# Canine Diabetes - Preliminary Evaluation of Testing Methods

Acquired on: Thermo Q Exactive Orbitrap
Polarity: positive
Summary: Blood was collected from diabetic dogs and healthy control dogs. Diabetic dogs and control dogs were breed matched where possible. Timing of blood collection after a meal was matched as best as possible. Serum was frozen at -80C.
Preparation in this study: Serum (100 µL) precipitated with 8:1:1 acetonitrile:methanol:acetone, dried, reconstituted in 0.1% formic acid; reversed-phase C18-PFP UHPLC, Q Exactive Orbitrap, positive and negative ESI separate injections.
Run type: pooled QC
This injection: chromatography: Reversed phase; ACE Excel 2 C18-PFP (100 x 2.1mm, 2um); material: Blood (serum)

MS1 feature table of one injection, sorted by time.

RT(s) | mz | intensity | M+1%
39 | 167.0679 | 1.7e5 | -
39 | 94.0839 | 1.7e5 | -
39 | 109.0584 | 1.7e5 | -
39 | 153.1098 | 1.6e5 | -
39 | 193.1406 | 1.6e5 | -
39 | 369.1090 | 1.6e5 | -
39 | 345.0272 | 1.5e5 | -
39 | 454.0706 | 1.5e5 | -
39 | 165.1459 | 1.5e5 | -
39 | 646.1515 | 1.5e5 | -
39 | 84.0635 | 1.4e5 | -
39 | 361.0002 | 1.4e5 | -
39 | 167.1250 | 1.4e5 | -
39 | 191.1253 | 1.4e5 | -
39 | 647.1530 | 1.3e5 | -
39 | 141.1096 | 1.3e5 | -
39 | 579.1651 | 1.3e5 | -
39 | 631.1787 | 1.3e5 | -
39 | 578.1640 | 1.3e5 | -
39 | 630.1784 | 1.2e5 | -
39 | 74.0020 | 1.2e5 | -
39 | 109.0275 | 1.1e5 | -
39 | 421.1225 | 1.1e5 | -
39 | 699.1673 | 1.1e5 | -
39 | 281.0552 | 1.0e5 | -
39 | 118.0662 | 8.8e5 | 8
39 | 256.9731 | 3.6e5 | -
39 | 137.0569 | 3.2e5 | -
39 | 177.1458 | 2.8e5 | -
39 | 141.0731 | 2.4e5 | -
39 | 490.1106 | 2.3e5 | -
39 | 293.0136 | 2.1e5 | -
39 | 125.0784 | 2.0e5 | -
39 | 139.0940 | 2.0e5 | -
39 | 119.0614 | 1.6e5 | -
39 | 136.0573 | 1.4e5 | -
39 | 139.0575 | 1.4e5 | -
40 | 188.9867 | 6.6e5 | -
40 | 165.0135 | 4.2e5 | -
40 | 241.0001 | 4.1e5 | -
